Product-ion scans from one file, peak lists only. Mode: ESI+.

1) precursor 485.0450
110.0581 (4); 147.0926 (4); 156.8718 (4); 197.9900 (7); 198.9978 (71); 204.8278 (4); 212.0054 (7); 213.0134 (43); 218.8310 (4); 234.0397 (5); 234.9567 (4); 335.0131 (73); 348.0209 (4); 348.9709 (4); 349.0288 (89); 350.0320 (4); 350.0368 (4); 350.9872 (5); 352.1737 (4); 354.3885 (4); 387.1780 (4); 389.2686 (4); 400.7791 (4); 414.7827 (4); 418.0425 (4); 447.5385 (4); 452.9373 (5); 485.0447 (100)

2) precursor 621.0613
123.0500 (6); 158.1055 (6); 192.0111 (6); 198.9977 (27); 213.1767 (6); 238.1743 (8); 238.1773 (8); 246.1026 (7); 265.2969 (6); 335.0128 (24); 336.0160 (6); 349.0284 (12); 358.2744 (6); 359.8539 (7); 368.9937 (6); 372.1061 (6); 386.0947 (6); 409.2339 (6); 464.1825 (6); 471.0291 (18); 485.0440 (31); 487.0023 (10); 491.1535 (9); 498.9196 (6); 595.1046 (7); 608.4572 (6); 618.5679 (6); 621.0602 (100)

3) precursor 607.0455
122.8902 (4); 130.0034 (4); 182.0639 (4); 197.9898 (18); 198.9977 (70); 210.8790 (4); 238.2816 (7); 240.2194 (4); 281.9406 (4); 296.3449 (4); 304.7140 (4); 332.7931 (4); 335.0131 (100); 347.0444 (5); 409.3176 (5); 422.4646 (4); 457.3666 (4); 461.5316 (4); 471.0286 (37); 479.9248 (4); 499.0385 (4); 528.2815 (4); 536.9142 (4); 537.0483 (4); 578.5365 (4); 583.7896 (4); 603.9509 (5); 607.0448 (23)

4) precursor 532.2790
103.8733 (3); 104.0253 (3); 104.1076 (84); 107.9688 (3); 114.0239 (3); 114.0419 (3); 154.9136 (3); 189.8388 (3); 210.9733 (3); 228.9699 (3); 235.9003 (3); 236.7725 (3); 258.7698 (3); 272.9163 (3); 328.1112 (3); 329.3092 (3); 351.6952 (3); 355.9876 (3); 377.7047 (3); 452.4204 (3); 473.2055 (33); 491.1539 (3); 494.8418 (3); 520.0049 (3); 532.2786 (100)

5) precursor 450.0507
113.1217 (6); 119.9059 (5); 139.0993 (4); 151.0831 (5); 159.0055 (100); 160.0089 (21); 176.1425 (6); 177.0160 (19); 196.9923 (5); 212.1474 (4); 242.0024 (4); 250.7624 (4); 253.9802 (5); 294.9443 (4); 295.0208 (27); 296.0243 (4); 313.0313 (62); 314.0345 (10); 331.2580 (4); 382.7296 (4); 389.0804 (5); 398.9374 (4); 410.0104 (4); 428.1253 (4); 429.1873 (5); 433.2623 (4); 441.2870 (5); 450.0506 (31)

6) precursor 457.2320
100.0166 (6); 102.0397 (5); 118.0732 (5); 121.8475 (7); 122.0456 (6); 126.8659 (6); 146.9821 (10); 189.8206 (6); 202.2434 (7); 245.9641 (6); 299.8791 (7); 303.1825 (6); 311.2575 (8); 321.9748 (28); 337.9695 (6); 355.0346 (6); 426.2860 (8); 446.2551 (6); 457.2315 (100)

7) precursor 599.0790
166.0624 (3); 169.8998 (3); 172.9382 (3); 196.2271 (4); 203.0054 (3); 214.9354 (3); 233.7585 (3); 236.9092 (3); 239.1921 (3); 241.1155 (3); 258.9515 (4); 272.3127 (3); 309.0365 (15); 331.6808 (4); 372.4189 (3); 382.8854 (4); 413.8216 (3); 423.2712 (3); 425.1449 (3); 443.8222 (3); 444.4614 (3); 449.0471 (4); 449.8481 (3); 463.0626 (20); 475.3191 (4); 517.5688 (4); 573.7758 (3); 599.0788 (100)

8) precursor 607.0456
105.0223 (3); 105.8499 (3); 114.0065 (4); 115.9338 (3); 116.9172 (3); 158.9538 (3); 169.0728 (4); 179.2170 (4); 191.9903 (4); 197.9900 (8); 198.9977 (27); 226.8973 (4); 280.1279 (3); 304.0626 (3); 304.3319 (4); 324.6748 (4); 334.0054 (6); 335.0130 (88); 336.0162 (5); 352.1120 (4); 410.7184 (4); 470.0206 (8); 471.0289 (90); 472.0322 (5); 491.1788 (6); 504.8467 (4); 562.6116 (4); 607.0446 (100)

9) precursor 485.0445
100.1401 (4); 108.0218 (5); 122.1310 (5); 128.1547 (5); 144.0578 (5); 157.8068 (4); 177.8848 (5); 198.9976 (35); 208.8624 (4); 213.0132 (27); 213.9636 (6); 223.2455 (5); 238.9005 (5); 274.2129 (4); 303.0965 (6); 304.9001 (5); 328.0830 (5); 335.0131 (46); 338.1804 (5); 348.9713 (6); 349.0285 (81); 350.4059 (5); 485.0443 (100)

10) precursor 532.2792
104.1077 (38); 113.1460 (2); 121.9894 (2); 162.9559 (3); 173.8428 (2); 175.9164 (2); 182.0570 (2); 213.7566 (2); 214.8280 (2); 215.9531 (2); 235.0419 (2); 248.1761 (2); 252.9058 (2); 253.8131 (2); 319.1326 (2); 333.2439 (2); 352.7958 (2); 369.1838 (2); 373.2665 (2); 422.4641 (2); 435.1312 (2); 447.0362 (2); 451.2664 (2); 453.7329 (2); 470.2827 (2); 473.2054 (29); 518.9691 (2); 532.2787 (100)

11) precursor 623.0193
126.0985 (3); 153.9309 (3); 165.1876 (3); 181.0596 (3); 185.0492 (3); 188.0887 (3); 208.2299 (3); 212.2372 (3); 214.9716 (11); 238.1742 (5); 266.0850 (3); 286.1508 (3); 315.0596 (3); 350.9869 (58); 351.9903 (4); 352.1600 (3); 380.2320 (3); 434.0526 (3); 487.0028 (58); 502.2406 (3); 509.2551 (3); 529.5110 (3); 531.2400 (3); 531.7740 (3); 533.9994 (3); 555.7288 (3); 580.9987 (4); 623.0187 (100)

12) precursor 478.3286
116.9745 (1); 118.1266 (1); 119.1593 (1); 164.9286 (1); 165.0447 (1); 186.2002 (1); 188.9979 (1); 198.1544 (1); 206.0551 (2); 231.0526 (1); 242.0725 (1); 242.7331 (1); 296.3512 (1); 314.9587 (1); 321.9936 (1); 385.2240 (1); 401.1026 (1); 401.4015 (1); 423.0521 (1); 436.7027 (1); 443.8123 (1); 463.1000 (1); 478.3279 (100)

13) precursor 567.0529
159.0054 (23); 295.0207 (25); 431.0363 (100); 432.0395 (5); 491.2201 (3); 567.0522 (74)

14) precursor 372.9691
106.9825 (6); 136.0812 (6); 161.0733 (6); 162.0806 (6); 173.0950 (6); 173.2060 (6); 185.0883 (6); 198.2303 (6); 207.8227 (6); 208.1687 (6); 235.9457 (28); 236.9535 (100); 237.9568 (7); 242.0095 (7); 259.1215 (6); 262.9738 (6); 272.2311 (6); 280.7170 (6); 292.7248 (7); 292.7296 (7); 307.3079 (6); 349.6719 (8); 358.1671 (7); 372.9689 (43)

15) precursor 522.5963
104.1077 (61); 105.9555 (5); 111.0542 (5); 132.9412 (5); 146.9469 (5); 161.8699 (4); 169.9860 (9); 184.0733 (100); 221.2125 (5); 226.7906 (5); 242.2361 (5); 251.8081 (5); 274.9368 (5); 286.7060 (5); 291.7906 (5); 336.7155 (5); 340.6904 (5); 357.1860 (5); 363.4492 (6); 368.3249 (5); 381.8123 (5); 383.2315 (6); 386.9844 (8); 404.8538 (5); 419.7605 (5); 447.2440 (6); 504.3433 (22); 522.5955 (51)

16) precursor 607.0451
168.9878 (5); 198.9976 (45); 204.8693 (5); 238.2803 (7); 238.2831 (6); 246.9582 (5); 253.7576 (5); 300.0461 (6); 304.2996 (7); 324.7418 (6); 325.1714 (6); 332.1533 (6); 333.7108 (5); 335.0129 (100); 346.3635 (5); 415.8357 (5); 434.4542 (6); 435.1581 (6); 442.4209 (6); 467.7771 (5); 469.8690 (5); 471.0290 (75); 472.0328 (7); 482.0862 (5); 543.4023 (6); 564.5490 (5); 596.2554 (6); 598.6093 (6)

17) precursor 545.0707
103.0255 (7); 104.1076 (75); 117.0563 (7); 196.9043 (7); 247.0371 (9); 254.1297 (7); 283.7292 (8); 296.8662 (8); 301.6799 (8); 306.1997 (8); 342.7792 (8); 344.4054 (8); 358.9772 (8); 372.6841 (8); 376.3784 (8); 418.8676 (7); 437.1934 (7); 459.9143 (7); 466.3402 (9); 477.7211 (9); 485.2625 (100); 486.2656 (11); 491.2384 (11); 507.8110 (8); 517.2974 (10)

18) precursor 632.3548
121.9063 (6); 124.1256 (6); 167.1532 (6); 167.9891 (5); 173.8172 (5); 184.0734 (100); 198.7850 (5); 222.8857 (6); 238.0970 (10); 265.1315 (7); 274.8489 (6); 277.2513 (6); 292.8326 (5); 342.9938 (5); 343.9053 (5); 384.6520 (6); 407.3391 (6); 428.4374 (6); 491.2238 (6); 496.3385 (13); 507.1304 (6); 632.3544 (41)

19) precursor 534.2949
102.0083 (4); 104.1076 (100); 140.1005 (4); 163.8062 (3); 174.0672 (4); 186.1947 (4); 192.0003 (4); 212.1455 (4); 215.8546 (4); 216.1206 (4); 256.7880 (5); 330.7046 (4); 332.3015 (4); 335.2128 (4); 338.3464 (4); 378.8019 (4); 411.1487 (4); 424.4096 (4); 449.7821 (4); 466.0439 (4); 467.0009 (5); 474.1901 (4); 475.2206 (31); 498.1868 (4); 504.9059 (4); 504.9777 (4); 534.2943 (98)

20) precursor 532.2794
104.1077 (100); 149.8547 (7); 167.8048 (6); 169.0863 (6); 198.8836 (6); 208.1566 (7); 293.1380 (8); 296.8733 (7); 297.8463 (7); 304.7348 (6); 321.9072 (7); 333.8938 (7); 336.0300 (8); 337.3766 (6); 348.7728 (6); 363.8319 (6); 391.3331 (7); 391.8369 (8); 414.9166 (9); 433.4774 (7); 434.5257 (8); 472.8844 (7); 473.2051 (47); 474.2092 (7); 482.5476 (7); 491.1411 (7); 526.6429 (6); 532.2787 (100)

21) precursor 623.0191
111.9154 (6); 119.9732 (7); 144.0800 (6); 147.9546 (8); 156.1211 (6); 191.0117 (6); 196.0706 (7); 204.0347 (7); 210.1389 (7); 213.0892 (7); 214.9715 (27); 229.9977 (6); 238.1616 (8); 238.1646 (7); 246.0807 (7); 288.9680 (7); 350.9869 (90); 435.8222 (7); 468.6656 (7); 487.0026 (88); 488.0063 (9); 533.7899 (8); 571.7211 (7); 580.7543 (8); 623.0185 (100)

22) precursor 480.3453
100.0532 (3); 104.1076 (49); 108.0265 (3); 145.8104 (3); 163.1644 (3); 167.1113 (3); 184.0733 (4); 189.1904 (3); 223.7460 (3); 234.2665 (3); 250.8876 (4); 295.0850 (3); 333.7080 (4); 352.2834 (4); 405.3800 (3); 416.0479 (4); 420.2579 (4); 480.3431 (100)

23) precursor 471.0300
197.9898 (5); 198.9978 (100); 335.0132 (87); 336.0165 (4); 471.0288 (12)

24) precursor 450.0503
159.0054 (100); 160.0087 (10); 165.8151 (4); 177.0158 (18); 206.2224 (5); 213.2698 (4); 218.0625 (5); 227.7384 (5); 279.1287 (5); 282.7995 (5); 286.7990 (5); 293.7593 (4); 295.0206 (23); 312.3412 (5); 313.0312 (67); 314.0340 (5); 330.9843 (4); 349.3671 (5); 359.9541 (4); 365.2330 (5); 379.3402 (5); 391.4156 (4); 400.9841 (5); 402.2603 (4); 417.0217 (4); 424.9218 (5); 446.9937 (5); 450.0501 (8)

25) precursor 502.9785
104.1077 (32); 119.1554 (5); 124.0333 (6); 139.0614 (4); 156.0362 (5); 170.8669 (5); 170.8999 (5); 196.8287 (5); 220.8764 (6); 220.9560 (5); 222.0352 (6); 226.0063 (5); 228.0764 (5); 230.9453 (26); 232.2570 (5); 239.7497 (5); 242.9300 (5); 254.2617 (6); 268.2117 (5); 293.2393 (5); 366.9608 (49); 409.8744 (6); 439.1382 (6); 443.2523 (100); 444.2556 (10)

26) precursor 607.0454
100.8633 (4); 102.8483 (4); 119.9715 (4); 123.0903 (4); 124.9268 (4); 126.0671 (4); 142.1506 (4); 184.8718 (5); 197.2005 (4); 197.7834 (4); 197.9899 (10); 198.9976 (35); 203.8427 (5); 234.7743 (4); 238.2835 (5); 242.7341 (4); 258.8000 (5); 335.0129 (85); 388.0239 (4); 397.4488 (4); 434.7485 (6); 470.0209 (5); 471.0287 (65); 472.0316 (8); 491.2062 (4); 560.8813 (5); 602.4966 (5); 607.0444 (100)

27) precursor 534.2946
104.1077 (69); 119.9774 (5); 141.1760 (6); 170.8454 (6); 175.0885 (6); 190.2414 (6); 229.7728 (5); 234.7384 (6); 243.2605 (5); 271.1445 (6); 273.7350 (7); 276.1501 (6); 277.7388 (6); 293.1850 (6); 302.7117 (5); 374.2305 (6); 376.6778 (6); 391.0305 (6); 391.8948 (6); 397.4450 (5); 408.9480 (6); 432.8713 (5); 444.3152 (5); 455.2747 (6); 475.2207 (40); 491.2057 (6); 523.9163 (5); 534.2943 (100)

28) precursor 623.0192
129.8717 (3); 146.8589 (3); 174.1798 (3); 198.9976 (3); 205.7575 (3); 209.8613 (3); 213.9637 (3); 214.9714 (16); 234.9350 (3); 238.1576 (4); 238.1614 (4); 291.7377 (3); 314.2237 (3); 349.1838 (3); 349.9789 (5); 350.0316 (4); 350.9868 (83); 351.9901 (4); 426.0058 (3); 435.1412 (3); 458.4371 (3); 483.3118 (3); 487.0025 (72); 488.0054 (13); 557.4575 (4); 571.8038 (5); 584.2035 (3); 623.0184 (100)

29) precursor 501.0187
123.0986 (4); 129.1091 (4); 145.0705 (4); 157.9552 (4); 167.8551 (4); 168.7902 (4); 170.2226 (4); 214.9715 (19); 222.0164 (4); 228.9872 (17); 245.2098 (4); 269.3318 (5); 289.2803 (4); 298.2438 (5); 303.1731 (4); 307.3834 (4); 316.3222 (4); 350.9869 (48); 365.0025 (70); 370.0045 (4); 376.8928 (4); 393.2327 (4); 403.7067 (4); 408.0272 (4); 433.4990 (4); 453.2703 (4); 473.9967 (5); 501.0180 (100)

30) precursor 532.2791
102.9507 (4); 104.1075 (100); 115.9796 (4); 158.9327 (4); 162.9557 (6); 219.2209 (4); 219.9716 (7); 220.9793 (6); 269.0513 (4); 302.1217 (4); 356.9945 (14); 367.1841 (3); 431.9861 (4); 436.4592 (4); 437.0562 (4); 446.4448 (4); 449.7806 (4); 450.6894 (4); 469.4972 (4); 472.2505 (4); 473.2048 (37); 474.2088 (6); 481.9770 (4); 491.1704 (4); 505.0299 (4); 524.6453 (4); 528.6415 (4); 532.2781 (60)

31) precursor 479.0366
100.0770 (22); 100.9714 (21); 104.9854 (17); 111.1054 (16); 121.9354 (23); 125.0003 (29); 129.9473 (20); 161.8193 (20); 163.0157 (80); 174.1936 (18); 184.0672 (20); 184.0735 (24); 196.8871 (21); 198.2513 (20); 205.1842 (19); 217.8992 (18); 256.3170 (21); 314.2853 (19); 315.2299 (21); 328.7816 (23); 338.1230 (18); 339.3010 (23); 352.7719 (23); 419.2544 (100); 470.8345 (22); 479.0363 (39)

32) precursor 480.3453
104.1077 (96); 111.0985 (4); 113.9403 (4); 115.0507 (4); 118.9078 (5); 124.8308 (5); 128.8932 (5); 168.9953 (5); 182.9920 (5); 184.0732 (6); 186.9266 (5); 204.0561 (7); 216.2024 (5); 227.8707 (6); 293.6840 (5); 308.1125 (5); 308.7409 (5); 310.3511 (6); 320.0582 (5); 328.2938 (6); 335.7513 (5); 337.8697 (5); 347.2887 (5); 353.2149 (5); 411.3538 (7); 472.7661 (6); 478.5390 (5); 480.3436 (100)

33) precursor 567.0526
104.1076 (8); 115.0336 (6); 129.8921 (5); 151.8217 (6); 159.0053 (7); 167.8079 (5); 200.2455 (5); 295.0204 (25); 301.2040 (5); 302.1777 (7); 317.3304 (6); 372.6912 (5); 390.9986 (12); 393.3301 (5); 414.3413 (6); 418.2908 (6); 428.2631 (6); 431.0360 (68); 441.7245 (6); 457.9632 (7); 491.2064 (7); 491.2163 (8); 507.2470 (7); 527.3518 (6); 536.8626 (6); 543.7333 (6); 545.1330 (6); 567.0519 (100)

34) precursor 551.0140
101.0287 (6); 104.1076 (39); 125.0003 (6); 135.0756 (5); 136.9213 (6); 144.1107 (5); 162.0887 (6); 168.9984 (6); 184.0733 (100); 185.0768 (6); 208.7665 (5); 241.1938 (5); 243.8851 (5); 253.1423 (6); 257.3108 (6); 300.0775 (6); 315.2661 (6); 333.8974 (5); 369.1047 (5); 371.2643 (5); 393.0349 (5); 441.2648 (5); 449.8351 (6); 456.7798 (5); 491.1767 (7); 505.7638 (6); 524.5682 (6); 531.6715 (5)

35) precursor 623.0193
211.0848 (6); 213.9643 (6); 214.9718 (9); 225.0588 (6); 238.1595 (6); 238.1629 (6); 271.8210 (6); 287.7092 (6); 299.3266 (6); 312.8676 (5); 340.2547 (6); 349.9793 (5); 350.9877 (100); 360.1801 (5); 390.0598 (6); 460.1714 (6); 460.9521 (5); 476.7097 (6); 486.1128 (6); 487.0032 (78); 490.5334 (5); 508.0280 (5); 571.8170 (6); 581.2520 (6); 582.1107 (6); 594.2045 (5); 619.8260 (6); 623.0198 (68)

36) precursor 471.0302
197.9900 (9); 198.9978 (98); 335.0132 (100); 336.0166 (4); 471.0292 (15)

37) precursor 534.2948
104.1076 (100); 105.1110 (4); 118.1148 (4); 151.9827 (4); 154.9355 (4); 155.0589 (5); 157.9964 (4); 210.9099 (4); 218.7835 (4); 234.7489 (4); 239.8480 (4); 262.0084 (4); 270.3191 (5); 288.9608 (4); 293.8919 (4); 298.8664 (4); 299.9091 (4); 316.6999 (4); 317.0437 (4); 318.1510 (4); 325.9708 (4); 372.4563 (4); 443.2195 (5); 464.1895 (4); 466.4612 (4); 475.2205 (41); 509.7442 (4); 534.2942 (100)

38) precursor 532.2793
104.1077 (98); 191.7957 (3); 219.9717 (15); 344.1415 (3); 355.3947 (3); 382.0156 (3); 400.3495 (3); 411.4659 (3); 457.7358 (3); 473.2054 (49); 474.2080 (3); 486.3458 (3); 491.2224 (3); 532.2786 (100)

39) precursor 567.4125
104.1077 (10); 140.0686 (7); 146.9821 (10); 154.1721 (7); 159.0055 (23); 207.9982 (6); 214.9592 (6); 239.9993 (7); 295.0208 (23); 321.2959 (6); 326.9988 (6); 342.9433 (6); 343.1794 (6); 355.3189 (6); 366.6649 (6); 368.0399 (7); 368.4551 (6); 373.6793 (6); 395.3201 (7); 400.3876 (6); 431.0363 (100); 433.0637 (6); 444.0475 (7); 444.9567 (7); 497.9679 (7); 509.2624 (14); 535.7197 (6); 537.8043 (7)

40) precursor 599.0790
102.9883 (4); 104.1076 (5); 111.9612 (4); 159.0056 (16); 173.0211 (7); 228.8174 (4); 292.7267 (4); 295.0205 (5); 313.0309 (4); 327.0466 (15); 351.2717 (4); 352.9748 (4); 353.2338 (4); 379.1567 (4); 393.3854 (4); 402.0641 (4); 433.0100 (4); 449.0470 (18); 453.9488 (4); 463.0624 (18); 463.4942 (4); 491.1714 (6); 501.3635 (4); 517.4687 (4); 519.1243 (4); 554.5010 (4); 591.1979 (4); 599.0787 (100)

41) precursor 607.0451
104.0241 (3); 135.0885 (3); 139.1109 (3); 151.0391 (4); 197.9898 (14); 198.9976 (57); 229.1376 (3); 238.2790 (4); 240.8920 (3); 247.8071 (3); 248.8629 (3); 264.8427 (4); 266.2315 (4); 335.0129 (90); 336.0159 (4); 359.9254 (4); 373.6774 (4); 409.8784 (4); 409.9555 (4); 429.0984 (4); 433.7099 (3); 441.2252 (4); 471.0284 (58); 491.1285 (4); 545.3875 (4); 607.0444 (100)

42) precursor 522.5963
102.9560 (6); 104.1076 (62); 106.0361 (5); 132.0870 (7); 138.1107 (6); 184.0733 (100); 229.8437 (6); 233.2199 (6); 271.3102 (7); 278.7470 (6); 285.1798 (6); 287.9873 (6); 305.3798 (6); 318.0286 (7); 320.7891 (6); 333.8896 (6); 367.8959 (6); 372.7552 (6); 372.9689 (7); 379.8865 (6); 393.3981 (6); 395.7915 (6); 402.6938 (6); 406.0782 (6); 442.6864 (7); 491.2031 (7); 491.4196 (6); 522.5956 (12)

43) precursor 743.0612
118.1559 (6); 137.8511 (6); 137.9633 (6); 178.0144 (6); 184.0732 (10); 198.8274 (6); 198.9977 (7); 241.1297 (6); 263.9370 (6); 291.8668 (6); 335.0130 (75); 355.9981 (6); 385.9026 (6); 405.4680 (6); 420.2189 (7); 471.0287 (100); 507.2021 (7); 512.8408 (7); 555.9617 (7); 580.5599 (7); 588.6019 (8); 607.0453 (42); 625.7275 (7); 627.3413 (8); 635.1268 (6); 681.3449 (7); 692.8627 (8); 743.0587 (29)

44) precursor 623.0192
100.9094 (4); 114.1380 (3); 189.8777 (3); 196.8756 (3); 214.9716 (8); 238.1558 (5); 291.9066 (3); 298.3124 (3); 345.3496 (3); 350.9871 (100); 351.9903 (5); 408.4840 (3); 472.0334 (4); 472.9988 (3); 482.5874 (4); 486.0477 (5); 487.0026 (77); 488.0061 (13); 491.1512 (5); 498.8706 (3); 551.0416 (4); 588.8970 (4); 595.3058 (4); 623.0184 (84)

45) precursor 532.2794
104.1076 (100); 138.1602 (5); 143.1595 (5); 149.9196 (4); 162.9560 (7); 169.0143 (4); 189.1673 (4); 212.8983 (4); 219.9716 (5); 228.0132 (4); 238.8239 (4); 246.9274 (5); 279.8386 (4); 312.7780 (5); 350.0808 (5); 355.9867 (5); 356.9953 (10); 357.7250 (6); 358.3924 (5); 374.8554 (5); 388.2822 (4); 435.4799 (5); 459.5086 (5); 473.2051 (43); 473.2632 (6); 485.6693 (5); 489.3627 (5); 532.2788 (67)

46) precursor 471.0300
143.0865 (3); 191.8101 (3); 193.1455 (3); 197.9903 (4); 198.9980 (57); 202.8855 (3); 213.8691 (3); 223.7649 (4); 281.2512 (3); 295.9827 (3); 322.9412 (3); 335.0136 (100); 336.0171 (11); 372.2590 (3); 383.1956 (3); 449.1040 (3); 451.7999 (4); 461.4546 (3); 471.0295 (96)

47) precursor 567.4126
115.1384 (7); 121.8768 (5); 131.8993 (5); 132.0892 (6); 140.0766 (5); 159.0054 (21); 160.2059 (6); 202.9589 (5); 204.9607 (6); 220.2444 (5); 237.8597 (6); 240.0475 (5); 275.0840 (5); 295.0209 (9); 328.7176 (5); 373.8121 (5); 374.1051 (5); 385.0761 (5); 423.7969 (6); 424.8388 (6); 431.0361 (100); 432.0386 (6); 456.4070 (6); 476.4508 (7); 476.4779 (6); 485.7018 (6); 521.3871 (5); 539.0403 (7)

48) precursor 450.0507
159.0055 (100); 160.0088 (19); 164.1217 (5); 174.9380 (5); 177.0158 (10); 178.2126 (5); 205.0418 (5); 207.1708 (4); 213.0835 (6); 222.8704 (5); 233.8539 (5); 238.0213 (5); 255.1917 (5); 259.1625 (5); 260.7531 (5); 264.7267 (4); 265.3112 (5); 271.8575 (5); 292.3459 (5); 295.0205 (37); 296.0241 (8); 313.0312 (62); 314.0344 (11); 337.0938 (5); 345.6606 (5); 350.4261 (5); 410.1915 (5); 450.0504 (63)

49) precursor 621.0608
113.0401 (5); 127.8488 (6); 167.9293 (6); 182.9885 (6); 198.9976 (13); 202.8748 (5); 209.0775 (6); 211.2379 (5); 223.8439 (5); 233.9120 (6); 236.9905 (6); 238.1741 (10); 238.1768 (5); 249.0165 (5); 335.0128 (12); 348.0208 (6); 349.0285 (23); 349.9786 (7); 435.3208 (5); 447.6991 (5); 457.1854 (5); 471.0286 (12); 471.3488 (6); 485.0439 (33); 491.1686 (7); 505.4167 (6); 533.4259 (6); 621.0601 (100)

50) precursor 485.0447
108.9073 (4); 110.0853 (4); 120.9228 (5); 132.8938 (4); 136.9044 (4); 146.1380 (4); 156.8299 (5); 198.9976 (22); 212.0054 (4); 213.0134 (9); 242.7634 (5); 251.1139 (4); 273.0443 (4); 314.8762 (4); 335.0128 (26); 340.0577 (4); 349.0284 (42); 363.7995 (5); 381.3617 (4); 381.6781 (5); 385.7186 (4); 399.9890 (4); 400.8699 (5); 405.0792 (4); 413.0105 (4); 429.6946 (4); 460.9722 (4); 485.0445 (100)

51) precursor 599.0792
111.9516 (6); 136.0337 (5); 159.0056 (42); 173.0211 (11); 222.0295 (5); 244.0950 (5); 273.1342 (5); 295.0211 (15); 309.0368 (10); 313.0314 (10); 327.0467 (29); 327.9971 (5); 334.0689 (5); 347.8464 (5); 418.7841 (6); 449.0024 (6); 449.0468 (43); 461.1736 (5); 463.0626 (55); 464.0660 (8); 465.5336 (6); 485.9601 (6); 494.5244 (6); 533.4235 (5); 550.1440 (5); 550.4280 (5); 564.3657 (5); 599.0787 (100)

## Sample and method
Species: Bathymodiolus puteoserpentis
Preparation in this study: Cryosections of mussel gill tissue, DHB matrix, AP-MALDI imaging in positive mode with MS/MS at different collision energies on a high-resolution Orbitrap instrument.
Study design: On-tissue MALDI imaging MS/MS of cryosections from the deep-sea mussel Bathymodiolus puteoserpentis and its intracellular symbiotic bacteria. The assay supports annotation of host and symbiont metabolites within the metaFISH spatial metabolomics pipeline. No treatment groups are compared.
Method: AP-MALDI imaging, DHB matrix, positive mode
Project: MetaboLights MTBLS805 - GNPS Spatial metabolomics of in situ, host-microbe interactions (On-tissue MALDI imaging MS/MS assay)
Tags: GNPS Metabolomics MetaboLights
